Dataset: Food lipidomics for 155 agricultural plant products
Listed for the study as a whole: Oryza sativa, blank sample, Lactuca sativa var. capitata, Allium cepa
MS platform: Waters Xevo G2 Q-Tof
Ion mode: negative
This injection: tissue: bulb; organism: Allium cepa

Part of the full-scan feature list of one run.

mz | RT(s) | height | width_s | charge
137.0146 | 161 | 2.8e2 | 2 | -
144.8795 | 161 | 2.4e2 | 4 | -
243.8949 | 161 | 2.1e2 | 2 | -
137.0097 | 161 | 2.6e2 | 2 | -
324.7135 | 161 | 2.4e2 | 4 | -
320.7114 | 162 | 3.7e2 | 3 | -
297.8672 | 162 | 3.9e2 | 2 | -
120.0574 | 162 | 1.8e2 | 3 | -
160.8451 | 163 | 3.5e2 | 4 | -
159.9807 | 163 | 1.8e2 | 3 | -
144.8823 | 163 | 2.5e2 | 2 | -
694.4612 | 163 | 2.1e2 | 3 | -
299.8698 | 163 | 2.7e2 | 3 | -
691.4388 | 164 | 5.3e2 | 4 | 1
255.8297 | 165 | 3.9e2 | 2 | -
322.7165 | 165 | 3.9e2 | 2 | -
671.4607 | 165 | 5.7e2 | 4 | -
693.4516 | 166 | 4.4e2 | 7 | -
223.8397 | 166 | 3.6e2 | 2 | -
670.4543 | 166 | 6.2e2 | 1 | -
158.9745 | 166 | 6.5e2 | 6 | -
255.8204 | 166 | 6.2e2 | 2 | -
144.8802 | 166 | 3.1e2 | 4 | -
137.0110 | 166 | 2.2e2 | 2 | -
200.8608 | 166 | 2.6e2 | 2 | -
162.8391 | 167 | 3.7e2 | 5 | -
261.8891 | 167 | 5.4e2 | 2 | -
127.8710 | 167 | 1.8e2 | 2 | -
320.7148 | 167 | 5.3e2 | 5 | -
263.8891 | 167 | 4.5e2 | 2 | -
692.4410 | 167 | 3.9e2 | 3 | -
101.9350 | 167 | 3.5e2 | 1 | -
691.4266 | 167 | 2.7e2 | 2 | -
695.4697 | 167 | 1.9e2 | 2 | -
130.0446 | 168 | 2.9e2 | 1 | -
297.8700 | 168 | 4.5e2 | 3 | -
299.8651 | 168 | 2.9e2 | 2 | -
144.9207 | 168 | 1.8e2 | 3 | -
160.8385 | 169 | 2.5e2 | 1 | -
263.8894 | 169 | 5.8e2 | 1 | -
160.8429 | 169 | 2.8e2 | 5 | -
106.0382 | 169 | 2.0e2 | 2 | -
691.4337 | 169 | 4.2e2 | 4 | -
223.8377 | 169 | 2.8e2 | 2 | -
137.0110 | 170 | 3.5e2 | 2 | -
322.7102 | 170 | 4.4e2 | 2 | -
158.9724 | 170 | 4.3e2 | 3 | -
672.4719 | 170 | 1.9e2 | 2 | -
197.8100 | 171 | 6.7e2 | 2 | -
297.8692 | 171 | 1.9e2 | 2 | -
384.1599 | 172 | 4.3e2 | 2 | -
322.7149 | 172 | 4.9e2 | 5 | -
374.1297 | 172 | 2.9e2 | 3 | -
355.1551 | 172 | 4.0e2 | 3 | -
142.8801 | 173 | 4.0e2 | 2 | -
261.8942 | 173 | 3.4e2 | 3 | -
692.4353 | 173 | 2.4e2 | 3 | -
144.8825 | 173 | 2.4e2 | 2 | -
144.9243 | 173 | 1.8e2 | 2 | -
695.4574 | 173 | 3.8e2 | 1 | -
672.4846 | 173 | 2.9e2 | 2 | -
123.0564 | 173 | 2.8e2 | 4 | -
256.2331 | 173 | 2.6e2 | 2 | -
134.0365 | 173 | 2.0e2 | 2 | -
153.8670 | 173 | 1.9e2 | 2 | -
255.2331 | 173 | 5.9e2 | 3 | -
671.4678 | 173 | 5.1e2 | 2 | -
318.7214 | 173 | 4.7e2 | 2 | -
223.8375 | 174 | 3.9e2 | 2 | -
109.0453 | 174 | 3.0e2 | 2 | -
297.8737 | 174 | 2.4e2 | 2 | -
200.8625 | 174 | 2.2e2 | 1 | -
303.9361 | 174 | 4.4e2 | 2 | -
160.8407 | 174 | 2.8e2 | 2 | -
134.8945 | 175 | 2.3e2 | 2 | -
257.8182 | 175 | 5.7e2 | 4 | -
693.4441 | 175 | 6.0e2 | 3 | -
694.4611 | 175 | 3.3e2 | 3 | -
670.4540 | 176 | 5.8e2 | 10 | -
162.8400 | 176 | 3.4e2 | 2 | -
257.8242 | 176 | 3.2e2 | 2 | -
194.0839 | 176 | 3.2e2 | 2 | -
223.8355 | 177 | 2.2e2 | 3 | -
169.8797 | 177 | 2.1e2 | 2 | -
142.8819 | 177 | 2.1e2 | 4 | -
849.5238 | 177 | 2.8e2 | 4 | -
850.5358 | 177 | 2.8e2 | 3 | -
850.5155 | 177 | 1.8e2 | 2 | -
320.7155 | 177 | 5.5e2 | 3 | -
188.8497 | 178 | 2.6e2 | 1 | -
136.0495 | 178 | 4.3e2 | 1 | -
849.4941 | 178 | 4.6e2 | 2 | -
162.8398 | 178 | 4.3e2 | 2 | -
182.8360 | 178 | 2.0e2 | 4 | -
255.8212 | 178 | 5.4e2 | 3 | -
259.8168 | 178 | 2.6e2 | 1 | -
158.9781 | 179 | 5.3e2 | 2 | -
281.2519 | 179 | 6.6e2 | 4 | -
263.8862 | 179 | 3.7e2 | 2 | -
124.0537 | 180 | 1.9e2 | 2 | -
693.4574 | 180 | 5.3e2 | 3 | -
299.8633 | 180 | 2.0e2 | 2 | -
106.0395 | 180 | 2.3e2 | 7 | -
324.7101 | 180 | 2.9e2 | 6 | -
696.4649 | 180 | 2.4e2 | 1 | -
196.8849 | 180 | 1.8e2 | 2 | -
261.8922 | 181 | 4.4e2 | 5 | -
257.8202 | 181 | 6.1e2 | 6 | -
697.4826 | 181 | 3.4e2 | 1 | -
673.4729 | 181 | 2.1e2 | 2 | -
123.0561 | 181 | 2.8e2 | 1 | -
101.9355 | 181 | 2.6e2 | 1 | -
177.9053 | 181 | 2.3e2 | 2 | -
691.4291 | 182 | 4.6e2 | 2 | -
263.8931 | 182 | 3.2e2 | 3 | -
124.0460 | 182 | 4.0e2 | 2 | -
160.8431 | 182 | 5.7e2 | 2 | -
671.4724 | 182 | 5.4e2 | 2 | -
320.7149 | 182 | 5.0e2 | 2 | -
223.8374 | 182 | 2.5e2 | 1 | -
318.7210 | 182 | 2.3e2 | 1 | -
150.0702 | 182 | 1.9e2 | 3 | -
693.4394 | 183 | 5.5e2 | 2 | -
159.9794 | 183 | 1.8e2 | 3 | -
101.9328 | 183 | 4.2e2 | 3 | -
255.8245 | 183 | 3.9e2 | 3 | -
858.5487 | 183 | 2.0e2 | 2 | -
102.9333 | 183 | 1.8e2 | 1 | -
670.4549 | 184 | 4.8e2 | 4 | -
297.8658 | 184 | 3.7e2 | 1 | -
697.4842 | 184 | 2.9e2 | 2 | -
672.4645 | 184 | 2.6e2 | 4 | -
199.8032 | 184 | 5.4e2 | 3 | -
761.4982 | 185 | 2.4e2 | 3 | 1
221.8407 | 185 | 6.6e2 | 5 | -
693.4571 | 185 | 5.4e2 | 5 | -
263.8847 | 185 | 3.2e2 | 2 | -
299.8673 | 186 | 3.0e2 | 4 | -
142.8817 | 186 | 2.6e2 | 2 | -
670.4559 | 187 | 4.2e2 | 2 | -
842.5602 | 187 | 2.6e2 | 3 | -
692.4388 | 187 | 2.1e2 | 1 | -
123.0539 | 187 | 3.4e2 | 2 | -
694.4472 | 187 | 2.0e2 | 3 | -
695.4699 | 187 | 2.9e2 | 7 | -
257.8191 | 188 | 5.2e2 | 2 | -
770.5035 | 188 | 4.0e2 | 3 | -
142.8811 | 188 | 3.0e2 | 5 | -
136.0500 | 188 | 2.5e2 | 2 | -
754.5047 | 188 | 5.0e2 | 4 | -
144.8815 | 188 | 4.1e2 | 3 | -
843.5614 | 188 | 2.0e2 | 1 | -
610.3887 | 189 | 3.3e2 | 2 | -
859.5532 | 189 | 2.3e2 | 3 | -
584.3774 | 189 | 4.1e2 | 1 | -
771.4911 | 189 | 1.8e2 | 2 | -
106.0387 | 189 | 2.6e2 | 2 | -
182.8319 | 189 | 3.0e2 | 2 | -
130.0436 | 189 | 1.8e2 | 2 | -
752.4797 | 190 | 3.1e2 | 3 | -
324.7110 | 190 | 2.4e2 | 2 | -
255.8200 | 191 | 5.5e2 | 5 | -
257.8179 | 191 | 4.8e2 | 1 | -
223.8351 | 191 | 2.5e2 | 3 | -
127.0525 | 191 | 2.2e2 | 2 | -
174.9530 | 192 | 2.6e2 | 2 | -
259.8155 | 192 | 4.2e2 | 1 | -
142.8846 | 192 | 2.0e2 | 3 | -
694.4584 | 193 | 3.0e2 | 3 | -
146.9606 | 193 | 1.8e2 | 3 | -
123.0546 | 194 | 3.7e2 | 3 | -
160.8424 | 194 | 2.1e2 | 3 | -
144.9213 | 194 | 2.8e2 | 4 | -
767.4106 | 194 | 2.8e2 | 2 | -
199.8053 | 194 | 4.3e2 | 5 | -
691.4417 | 195 | 6.4e2 | 8 | -
137.0308 | 195 | 3.1e2 | 2 | -
697.4849 | 195 | 2.9e2 | 2 | -
263.8897 | 195 | 2.1e2 | 2 | -
672.4753 | 195 | 2.0e2 | 1 | -
695.4648 | 195 | 4.3e2 | 2 | -
299.8663 | 195 | 3.7e2 | 2 | -
101.9329 | 195 | 3.0e2 | 1 | -
818.5683 | 195 | 6.5e2 | 1 | -
197.8058 | 195 | 6.2e2 | 2 | -
599.3960 | 195 | 3.8e2 | 2 | 1
670.4625 | 196 | 5.6e2 | 2 | -
727.5172 | 196 | 3.4e2 | 2 | -
599.3905 | 196 | 3.7e2 | 2 | -
598.4016 | 196 | 3.4e2 | 3 | -
692.4341 | 196 | 2.4e2 | 3 | -
324.7156 | 196 | 3.8e2 | 2 | -
322.7177 | 197 | 4.0e2 | 7 | -
299.8621 | 197 | 1.8e2 | 3 | -
672.4663 | 197 | 3.7e2 | 2 | -
199.8076 | 197 | 3.6e2 | 1 | -
148.0491 | 197 | 3.0e2 | 2 | -
746.5059 | 198 | 3.7e2 | 3 | -
860.5669 | 198 | 2.0e2 | 2 | -
860.5776 | 198 | 3.1e2 | 2 | -
